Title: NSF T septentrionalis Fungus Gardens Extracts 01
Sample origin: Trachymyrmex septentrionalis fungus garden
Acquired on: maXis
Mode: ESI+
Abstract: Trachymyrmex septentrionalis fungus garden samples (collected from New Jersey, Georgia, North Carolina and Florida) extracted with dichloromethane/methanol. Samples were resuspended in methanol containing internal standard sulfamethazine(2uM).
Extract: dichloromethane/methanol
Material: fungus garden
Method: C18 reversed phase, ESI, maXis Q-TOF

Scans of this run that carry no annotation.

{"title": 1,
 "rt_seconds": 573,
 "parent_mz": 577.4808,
 "masses": [575.5260, 561.3091, 560.3080, 518.3945, 498.2850, 492.1631, 474.2387, 445.3198, 444.2090, 414.1857, 410.2742, 406.2726, 397.3822, 313.2727, 305.2376, 293.2152, 284.2032, 283.2815, 279.2312, 277.2263, 267.0723, 265.2494, 261.1392, 257.2257, 254.0665, 251.0495, 249.1566, 247.2090, 240.9858, 235.1696, 233.1913, 223.1743, 221.1475, 213.1662, 196.8370, 167.1238],
 "heights": [1567, 2556, 9999, 1511, 1716, 1380, 1791, 1828, 1642, 1437, 1380, 1493, 1380, 1549, 1399, 1885, 1921, 1586, 1810, 2668, 3152, 1604, 2481, 3657, 1865, 2070, 1604, 1380, 2070, 1473, 1791, 2182, 1473, 1828, 1660, 2033]}

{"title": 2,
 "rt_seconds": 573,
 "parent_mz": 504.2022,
 "masses": [504.2021, 485.4834, 481.3458, 448.1485, 438.3846, 407.3248, 392.0680, 390.3730, 390.2061, 377.1923, 375.0480, 365.0972, 358.1045, 355.1721, 336.2357, 331.0947, 329.3251, 314.0740, 302.0019, 282.1548, 276.0373, 274.0276, 270.2200, 267.1355, 258.1495, 253.0541, 252.0504, 251.0468, 249.1233, 237.1341, 227.1930, 222.1089, 207.2033, 192.1481, 191.1478, 175.1103],
 "heights": [1139, 521, 651, 873, 385, 570, 510, 418, 494, 1334, 613, 429, 396, 439, 380, 412, 374, 439, 543, 559, 488, 423, 374, 450, 407, 570, 1188, 9999, 483, 521, 418, 456, 374, 890, 1020, 1276]}

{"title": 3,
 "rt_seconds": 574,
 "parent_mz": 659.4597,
 "masses": [659.4534, 657.4180, 656.5690, 656.4367, 600.4501, 599.4402, 578.4608, 577.4619, 563.5225, 548.3408, 544.3363, 487.3447, 487.3130, 465.3351, 459.3142, 453.2384, 443.3281, 423.4256, 398.1706, 380.3573, 378.2439, 370.2742, 361.2914, 353.2037, 337.2839, 335.1905, 334.1209, 269.1464, 268.8169, 258.1015, 251.0498, 249.1109, 238.2030, 221.0883, 211.1051, 181.0957],
 "heights": [9999, 1520, 1750, 2058, 3903, 7211, 3403, 2961, 1731, 1808, 1557, 1846, 1711, 2634, 2693, 2135, 2673, 1538, 1384, 1885, 1538, 1366, 1922, 2846, 1634, 2230, 1366, 1692, 1443, 1423, 1731, 1654, 1999, 1520, 1538, 1520]}

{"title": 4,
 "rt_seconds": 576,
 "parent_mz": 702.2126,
 "masses": [700.4574, 699.4501, 564.5037, 563.5003, 431.0864, 430.0893, 429.0912, 417.2352, 415.0335, 374.0825, 373.0792, 371.0963, 361.0237, 360.0297, 359.0291, 357.0653, 356.0690, 355.0714, 343.0032, 342.0102, 341.0198, 304.0157, 303.0201, 301.0604, 300.0599, 299.0622, 294.2798, 287.0062, 285.0089, 283.0460, 282.0569, 281.0487, 239.2366, 225.0423, 224.0698, 223.0630],
 "heights": [782, 604, 2068, 9999, 393, 741, 1189, 508, 581, 481, 1116, 741, 1470, 1380, 5541, 2010, 2768, 8627, 410, 403, 1765, 446, 434, 1222, 1312, 4646, 594, 448, 2646, 491, 397, 1367, 596, 1871, 413, 2998]}

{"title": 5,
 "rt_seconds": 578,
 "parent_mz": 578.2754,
 "masses": [576.5051, 542.2794, 524.2128, 523.4133, 523.2111, 522.2143, 514.3848, 494.3613, 467.1443, 466.1494, 445.2635, 425.2774, 358.1211, 356.1144, 355.2253, 341.2190, 316.0815, 306.1726, 300.1696, 299.1674, 296.3120, 285.1466, 263.2345, 259.1728, 257.2241, 251.0445, 245.1170, 243.1023, 239.1456, 221.0349, 219.1353, 208.1454, 207.1386, 193.0809, 189.1297, 185.0921],
 "heights": [502, 417, 1044, 390, 2580, 7699, 367, 354, 685, 1446, 421, 430, 761, 5971, 1079, 336, 2688, 363, 506, 1885, 354, 331, 452, 331, 586, 667, 475, 412, 331, 376, 493, 1285, 9999, 613, 882, 345]}

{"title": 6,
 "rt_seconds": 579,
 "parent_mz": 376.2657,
 "masses": [376.2651, 374.7100, 363.2006, 320.1566, 319.2576, 295.1903, 294.2803, 294.1886, 265.1827, 265.0499, 251.1708, 250.1486, 231.1613, 223.1299, 220.1241, 209.1407, 207.1228, 203.9643, 202.0744],
 "heights": [6948, 385, 531, 366, 455, 1763, 310, 9999, 347, 398, 575, 474, 543, 284, 442, 392, 480, 379, 328]}

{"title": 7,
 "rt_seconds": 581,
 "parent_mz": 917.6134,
 "masses": [899.6003, 843.5371, 788.4786, 787.4733, 750.5407, 733.4313, 732.4233, 731.4158, 677.3654, 676.3547, 675.3503, 640.4233, 639.4263, 638.2997, 637.2954, 620.2934, 619.2889, 584.3659, 583.3615, 583.2416, 582.2433, 581.2380, 565.2341, 564.2287, 563.2245, 529.3033, 528.3024, 527.2994, 473.2467, 472.2398, 471.2359, 417.1785, 416.1782, 415.1746, 267.1192, 259.1699],
 "heights": [238, 287, 235, 551, 294, 210, 810, 1780, 260, 670, 2387, 380, 598, 396, 685, 955, 2253, 341, 1197, 318, 1189, 3369, 303, 1095, 2580, 736, 2676, 9369, 426, 2455, 9018, 381, 2149, 9999, 335, 250]}

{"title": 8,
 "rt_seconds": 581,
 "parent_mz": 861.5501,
 "masses": [861.5563, 859.5498, 859.1843, 844.5368, 843.5515, 802.5204, 801.5253, 800.5147, 733.4163, 732.4235, 731.4240, 677.4713, 676.3541, 675.3530, 620.2866, 619.2938, 583.3644, 582.2482, 581.2322, 565.2405, 564.2255, 563.2266, 530.3104, 529.3065, 528.3015, 527.2979, 472.2416, 471.2363, 417.1797, 416.1761, 415.1722, 343.1970, 323.1869, 267.1263, 219.1680, 205.1194],
 "heights": [1228, 325, 363, 348, 303, 296, 583, 448, 353, 666, 2095, 365, 493, 2290, 550, 1927, 372, 261, 1064, 365, 716, 2571, 339, 716, 2071, 9999, 2842, 7587, 682, 2856, 9169, 261, 623, 945, 296, 270]}

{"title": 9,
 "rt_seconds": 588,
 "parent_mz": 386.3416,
 "masses": [386.3415, 384.2725, 383.3302, 352.1897, 329.2488, 327.0719, 317.0904, 305.2655, 304.2640, 299.0580, 201.9891, 201.9599, 199.9599, 177.1314, 166.9898],
 "heights": [6464, 384, 541, 206, 468, 256, 418, 3239, 9999, 273, 357, 3305, 312, 351, 463]}

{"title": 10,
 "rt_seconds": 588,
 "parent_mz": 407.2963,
 "masses": [407.2927, 405.1733, 389.2856, 366.3757, 364.3037, 350.2851, 350.2463, 333.2257, 318.0213, 292.1785, 284.2964, 277.1614, 243.1729, 240.1838, 239.1776, 235.1153, 229.1562, 228.1802, 223.0927, 222.1015, 221.1009, 215.1897, 207.0794, 206.0762, 205.9948, 205.0734, 204.1423, 202.1354, 192.0872, 189.1287, 188.1166, 187.1111, 182.0837, 179.0511, 172.0966, 168.9926],
 "heights": [2084, 375, 570, 477, 498, 1360, 688, 739, 426, 446, 477, 1340, 898, 452, 677, 878, 585, 416, 513, 780, 9999, 472, 503, 380, 416, 416, 375, 390, 421, 1227, 1135, 1058, 395, 862, 416, 575]}

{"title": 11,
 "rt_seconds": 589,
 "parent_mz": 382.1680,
 "masses": [364.3005, 351.2047, 341.3618, 340.3494, 340.1631, 321.1627, 320.1009, 313.1055, 298.3018, 296.2930, 284.2974, 272.1988, 256.1444, 254.0109, 223.2416, 202.9698, 201.9679, 200.9633, 199.9658, 197.1313, 181.0014, 166.9958],
 "heights": [213, 297, 403, 495, 438, 244, 247, 266, 426, 281, 1031, 228, 221, 316, 358, 422, 533, 1061, 9999, 251, 270, 274]}

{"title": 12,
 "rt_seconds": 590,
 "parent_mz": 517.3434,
 "masses": [515.3504, 514.3188, 500.2820, 470.4325, 461.4167, 420.2329, 419.2317, 408.2663, 407.2478, 404.8731, 394.3093, 391.2202, 378.1752, 377.1844, 376.2649, 364.1747, 364.0522, 363.1719, 346.2946, 345.0001, 325.1183, 310.1655, 308.1090, 307.1094, 299.0919, 286.2534, 279.2071, 273.2047, 269.0529, 251.0447, 249.1100, 241.1270, 229.0582, 199.1429, 190.9067, 189.1627],
 "heights": [614, 317, 379, 297, 288, 428, 371, 301, 395, 428, 272, 276, 272, 671, 363, 1738, 346, 9999, 280, 387, 503, 255, 1014, 3852, 392, 301, 499, 359, 499, 7089, 284, 276, 272, 276, 395, 280]}

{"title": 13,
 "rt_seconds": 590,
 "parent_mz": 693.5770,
 "masses": [693.5787, 691.4675, 690.9601, 690.5484, 690.4739, 679.4597, 678.4714, 677.4657, 676.5718, 658.5513, 641.2983, 633.4624, 597.4785, 580.3576, 577.5167, 576.5064, 575.5033, 565.3387, 551.3260, 525.3083, 507.2891, 457.2394, 453.2209, 439.2288, 429.3319, 412.3264, 411.3234, 395.2964, 393.3045, 375.3022, 353.2834, 347.3047, 263.2368, 239.2404, 232.1319, 179.1384],
 "heights": [5195, 3596, 2375, 2993, 3215, 1706, 5800, 9999, 1444, 1627, 1391, 1351, 3044, 1837, 4606, 2152, 4475, 2099, 4331, 1431, 1627, 1339, 3845, 1378, 6772, 4790, 6113, 2453, 1627, 2362, 1339, 1588, 2060, 2494, 1326, 1326]}

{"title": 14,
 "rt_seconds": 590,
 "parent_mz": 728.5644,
 "masses": [726.4879, 686.4462, 684.4643, 591.5197, 590.5605, 590.5161, 589.5182, 587.4962, 586.4858, 585.4922, 565.5129, 564.5142, 563.5104, 548.4960, 530.4911, 427.2178, 371.3252, 368.3094, 366.3686, 350.3044, 327.9377, 325.2719, 319.0431, 295.0835, 290.1395, 277.2706, 276.2670, 266.2479, 263.2333, 259.2722, 259.2503, 246.1465, 241.1908, 239.1473, 221.2168, 184.0753],
 "heights": [1371, 917, 1346, 1238, 999, 2329, 9652, 1098, 4104, 6616, 1643, 1329, 1660, 867, 1387, 735, 809, 1882, 925, 834, 735, 1247, 892, 784, 826, 1553, 9999, 875, 776, 884, 999, 950, 768, 950, 727, 3171]}

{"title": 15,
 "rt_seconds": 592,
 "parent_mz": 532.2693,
 "masses": [532.2728, 530.4340, 529.4466, 517.3362, 500.4945, 490.2376, 477.2137, 476.2124, 450.2844, 432.3174, 420.2685, 420.1468, 419.2215, 411.2236, 408.9959, 391.1954, 363.3412, 363.1731, 349.2057, 316.0806, 311.0482, 307.1161, 291.2455, 260.0182, 258.2162, 253.1723, 251.0491, 239.1412, 238.1017, 227.0830, 225.1039, 219.1191, 209.1590, 197.0972, 177.0867, 167.9967],
 "heights": [7450, 1126, 1821, 1126, 1059, 1374, 2815, 6855, 1142, 1606, 2334, 1225, 1175, 1059, 1142, 1159, 1887, 6288, 1241, 5117, 1126, 2401, 2517, 2434, 1357, 1473, 5546, 9999, 2417, 1341, 1357, 1142, 1043, 2483, 2003, 2003]}

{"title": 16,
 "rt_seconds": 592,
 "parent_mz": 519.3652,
 "masses": [519.3625, 517.3785, 517.3325, 449.8475, 418.3780, 417.3892, 409.2407, 408.2450, 407.2375, 405.0380, 391.2118, 387.2841, 377.1864, 365.2315, 364.1741, 363.1695, 355.3278, 345.3521, 340.2049, 333.1557, 323.2969, 316.0971, 313.2321, 311.2925, 308.1111, 307.1099, 296.1187, 295.2206, 282.1270, 268.9745, 261.1819, 252.0586, 251.0461, 250.1839, 235.0257, 211.1268],
 "heights": [9999, 893, 933, 829, 958, 738, 868, 1477, 2383, 1049, 958, 1036, 1826, 893, 725, 4235, 933, 893, 816, 893, 842, 842, 1075, 1062, 1348, 1593, 1618, 1010, 881, 1010, 1283, 2824, 5776, 1166, 1230, 893]}

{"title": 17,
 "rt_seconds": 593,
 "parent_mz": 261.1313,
 "masses": [261.1325, 245.1605, 218.1865, 209.0832, 202.0709, 192.8702, 185.0991, 184.0960],
 "heights": [9999, 623, 342, 734, 721, 807, 575, 1699]}

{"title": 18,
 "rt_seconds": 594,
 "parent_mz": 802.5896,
 "masses": [800.4628, 799.6319, 799.5340, 798.6954, 744.4956, 743.4571, 737.4930, 697.4498, 621.4191, 620.4668, 619.4603, 603.5291, 600.5062, 599.5051, 598.4777, 589.5815, 589.5455, 563.3785, 523.3721, 505.3642, 505.3304, 487.3164, 468.2036, 447.2966, 415.1726, 408.2922, 382.2050, 372.1190, 356.1192, 349.2557, 331.2022, 314.1968, 313.1941, 291.2195, 255.1635, 244.1571],
 "heights": [1792, 1852, 3943, 2170, 2369, 9999, 2230, 2747, 4263, 4959, 4243, 2031, 3524, 4919, 2530, 2051, 2470, 2210, 3067, 2190, 2828, 1992, 2051, 1872, 1852, 1951, 2311, 1992, 2051, 2649, 2131, 2987, 2926, 2788, 4223, 2311]}

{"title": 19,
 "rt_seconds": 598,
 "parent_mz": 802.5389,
 "masses": [802.5289, 800.5902, 800.5421, 799.5441, 745.4811, 744.4592, 743.5377, 743.4669, 742.5218, 737.5084, 697.4716, 684.6078, 679.4570, 621.4779, 620.4707, 619.4711, 599.5016, 598.4905, 597.4867, 592.4214, 563.3720, 505.3874, 502.3399, 425.3111, 397.4013, 368.1740, 351.2110, 338.0641, 312.1100, 311.1148, 279.1264, 236.0323, 233.1797, 195.1012, 194.0957, 184.0721],
 "heights": [5483, 1198, 1604, 755, 2566, 1736, 773, 3840, 1056, 1122, 773, 849, 972, 764, 4140, 9999, 1490, 1614, 2320, 792, 821, 1377, 925, 859, 1113, 745, 906, 840, 1170, 2895, 953, 792, 840, 726, 773, 2951]}

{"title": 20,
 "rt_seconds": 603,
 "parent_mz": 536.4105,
 "masses": [536.4113, 534.4988, 507.4074, 506.4286, 506.3946, 455.3317, 454.3314, 454.2750, 437.3151, 436.3205, 425.3160, 424.3236, 406.3083, 391.2043, 385.2667, 373.1769, 367.2393, 366.2455, 330.2048, 315.1835, 309.0992, 300.1995, 291.0991, 282.2803, 274.1808, 265.0645, 260.1606, 256.1595, 251.0469, 245.2138, 235.1171, 234.1104, 226.0733, 220.1346, 189.1505, 176.0667],
 "heights": [3193, 1345, 951, 986, 789, 3784, 9999, 870, 861, 2700, 1256, 3811, 2323, 789, 807, 2673, 780, 1085, 852, 780, 888, 915, 1686, 1704, 1283, 2053, 879, 897, 2484, 1031, 789, 1632, 1031, 888, 825, 1551]}

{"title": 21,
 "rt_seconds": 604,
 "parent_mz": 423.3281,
 "masses": [423.3283, 421.3426, 420.4240, 407.3633, 384.2955, 365.2624, 355.2935, 336.2457, 335.2376, 321.2155, 312.2130, 307.2085, 305.1213, 295.2107, 294.2005, 293.1964, 279.1796, 259.2081, 257.2301, 241.1937, 237.1302, 234.9306, 225.1599, 224.1201, 223.7875, 223.1137, 216.1381, 203.1413, 201.1711, 201.1231, 195.0868, 185.0048, 183.0763, 182.0670, 181.0667],
 "heights": [9999, 1459, 482, 244, 193, 230, 244, 1578, 3452, 437, 459, 578, 355, 704, 1037, 4519, 400, 281, 452, 563, 2370, 252, 274, 452, 244, 4118, 363, 474, 555, 489, 822, 555, 422, 815, 3088]}

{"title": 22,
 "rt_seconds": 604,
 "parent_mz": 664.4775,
 "masses": [664.4794, 662.5055, 622.4236, 603.5541, 553.3468, 552.3505, 551.3182, 550.3667, 495.2668, 492.3321, 484.2567, 440.2366, 418.2624, 404.3183, 403.3122, 397.3427, 396.2434, 386.3220, 385.3044, 380.2066, 372.2585, 368.2729, 367.2977, 349.2841, 339.2950, 303.2309, 301.0579, 295.2029, 258.2306, 257.2239, 247.1686, 245.0893, 219.1730, 216.1383, 201.1707, 188.1528],
 "heights": [9999, 3789, 797, 1164, 2054, 8827, 984, 1335, 1289, 1008, 922, 992, 929, 1016, 5600, 1047, 875, 1257, 1804, 1110, 820, 1117, 3100, 2414, 804, 1219, 1055, 937, 1094, 882, 1172, 875, 3132, 937, 851, 945]}

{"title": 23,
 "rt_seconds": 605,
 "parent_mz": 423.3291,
 "masses": [423.3251, 407.3167, 405.3231, 354.2150, 338.9536, 337.2412, 336.2437, 335.2384, 313.2050, 312.1975, 311.1958, 307.2029, 295.2119, 293.1985, 285.0719, 282.2748, 280.1900, 260.2073, 255.2161, 251.1436, 241.1922, 238.1338, 237.1308, 232.1741, 231.1059, 223.1164, 221.0917, 219.0795, 203.1485, 199.1488, 195.0770, 181.0643, 179.0521, 177.0925, 167.1032, 167.0525],
 "heights": [9999, 445, 960, 646, 515, 1196, 837, 5053, 820, 489, 524, 480, 951, 2461, 611, 428, 637, 480, 890, 401, 401, 550, 5356, 611, 646, 3003, 524, 506, 977, 619, 1108, 2259, 698, 637, 611, 532]}

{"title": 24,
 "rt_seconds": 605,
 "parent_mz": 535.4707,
 "masses": [533.4866, 533.3875, 518.3539, 504.7619, 502.2236, 501.2850, 455.3620, 454.3281, 420.3155, 391.2066, 380.3278, 335.1634, 330.1965, 316.1840, 299.3059, 283.2800, 283.0919, 282.2789, 281.2946, 279.2334, 274.1777, 269.0571, 269.0179, 266.0617, 262.0174, 251.0744, 251.0474, 243.2087, 226.2134, 225.0391, 220.1901, 209.0973, 201.1597, 195.0968, 188.1489, 169.1020],
 "heights": [1362, 1305, 1229, 1267, 1267, 1285, 1439, 5180, 1229, 4646, 1362, 1496, 1478, 1229, 1478, 1324, 1421, 9999, 1324, 2707, 1324, 1362, 1382, 1496, 1344, 1285, 2553, 1842, 1247, 1324, 1555, 1267, 1459, 1401, 1401, 1881]}

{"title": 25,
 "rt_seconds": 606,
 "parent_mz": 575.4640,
 "masses": [575.4625, 572.5244, 572.3548, 557.2755, 517.3352, 511.1312, 436.2589, 435.2633, 412.1783, 408.2983, 402.1272, 378.1821, 377.1802, 354.1480, 326.3015, 321.2943, 320.2275, 319.2168, 317.2111, 304.2507, 301.2968, 293.1872, 290.9722, 283.0550, 282.2721, 277.2173, 272.0031, 269.0767, 265.0562, 259.1552, 251.0483, 244.2142, 238.1686, 232.1042, 190.0284, 169.9917],
 "heights": [9999, 590, 582, 759, 816, 646, 719, 856, 1009, 977, 654, 897, 687, 557, 807, 646, 614, 1672, 1114, 622, 856, 598, 590, 784, 646, 872, 646, 565, 598, 848, 590, 670, 735, 759, 582, 662]}

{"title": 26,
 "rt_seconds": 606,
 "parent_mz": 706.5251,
 "masses": [706.5266, 704.6177, 703.5663, 691.4893, 596.4088, 595.4008, 594.4034, 565.5118, 565.3318, 564.5037, 563.5045, 550.4185, 483.2627, 482.3183, 482.2747, 465.2660, 436.2662, 429.3218, 420.2831, 418.2560, 412.8654, 375.3103, 370.1478, 367.3115, 352.3165, 352.1338, 329.3007, 313.2734, 280.1596, 265.1834, 262.0720, 240.2376, 239.2383, 233.2198, 229.0981, 199.1075],
 "heights": [9999, 708, 819, 1225, 1219, 1994, 5068, 1028, 868, 3293, 6630, 837, 542, 560, 2815, 560, 1608, 585, 548, 917, 560, 554, 646, 819, 887, 1010, 579, 985, 554, 597, 1139, 702, 1601, 572, 572, 591]}

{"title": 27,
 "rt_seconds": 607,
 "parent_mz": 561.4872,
 "masses": [561.4874, 559.4908, 559.3983, 558.4882, 522.4016, 505.3112, 504.3401, 503.3265, 502.3417, 501.3422, 479.2246, 405.3623, 379.3009, 378.1906, 377.1939, 363.1764, 352.2364, 351.2616, 282.2771, 282.1753, 281.9221, 279.9324, 263.2557, 262.2500, 251.0397, 247.2108, 246.2289, 245.2306, 245.1586, 243.2065, 235.2130, 231.1758, 225.1259, 221.1021, 177.0889, 173.1383],
 "heights": [865, 986, 2153, 594, 875, 633, 654, 2937, 694, 704, 1207, 714, 1167, 734, 1680, 835, 644, 633, 563, 825, 674, 694, 936, 9999, 1359, 845, 704, 734, 734, 1056, 1288, 1086, 573, 1499, 583, 855]}

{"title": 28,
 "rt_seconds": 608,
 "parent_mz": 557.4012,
 "masses": [557.3965, 555.4794, 554.5204, 503.3386, 502.3360, 501.3383, 498.0487, 445.2802, 427.2672, 391.2118, 390.3240, 388.3319, 388.2071, 372.2896, 371.2107, 353.2314, 351.2362, 337.2391, 283.2802, 281.0588, 275.2593, 274.1560, 269.1968, 264.2295, 262.2565, 259.1365, 259.0750, 250.2568, 247.2036, 231.1729, 227.0379, 221.0971, 194.1552, 193.1956, 193.1426, 191.1473],
 "heights": [3166, 1318, 863, 1163, 3081, 9999, 1103, 1703, 2866, 959, 815, 815, 959, 1031, 1103, 947, 1954, 1031, 1295, 1763, 1079, 1019, 899, 899, 3982, 828, 851, 875, 2434, 1151, 1079, 1571, 1367, 947, 1031, 2627]}

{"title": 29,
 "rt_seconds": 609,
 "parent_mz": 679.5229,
 "masses": [679.5272, 677.4943, 677.4337, 623.4679, 595.4698, 580.3456, 567.3944, 552.3329, 551.3260, 522.4107, 521.4000, 514.1614, 495.2686, 466.3364, 465.3372, 453.2101, 439.2017, 409.2706, 403.3126, 392.2692, 391.2535, 385.3041, 368.2799, 367.2949, 353.2002, 349.2838, 336.2016, 335.1992, 327.0890, 309.2018, 307.2076, 297.1484, 280.2035, 233.1265, 207.1337, 188.1107],
 "heights": [3623, 1643, 1067, 1171, 2668, 1406, 1396, 1242, 2527, 1499, 4035, 1283, 1611, 2330, 5029, 1099, 1180, 2372, 2802, 1653, 9999, 2937, 2413, 2320, 1920, 1797, 2269, 8983, 2074, 1509, 1520, 1139, 1560, 1150, 1067, 1067]}

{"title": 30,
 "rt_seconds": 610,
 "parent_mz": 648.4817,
 "masses": [646.2534, 546.4033, 536.3500, 491.3529, 490.3575, 469.3505, 406.2260, 388.2933, 384.4412, 380.2358, 379.2245, 378.2273, 365.2337, 360.2239, 351.2985, 350.1608, 335.2207, 332.2175, 323.1664, 322.1602, 309.2034, 305.1624, 304.1542, 303.2298, 293.2028, 287.1467, 286.1421, 277.1717, 275.1890, 265.1796, 245.1158, 226.1204, 199.1131, 190.1219, 188.1440, 177.0874],
 "heights": [9999, 525, 799, 1051, 693, 799, 1498, 583, 547, 1025, 720, 3684, 541, 1628, 1198, 1288, 568, 641, 725, 862, 1929, 872, 2453, 552, 620, 1382, 4519, 520, 515, 830, 1781, 1172, 757, 767, 609, 846]}
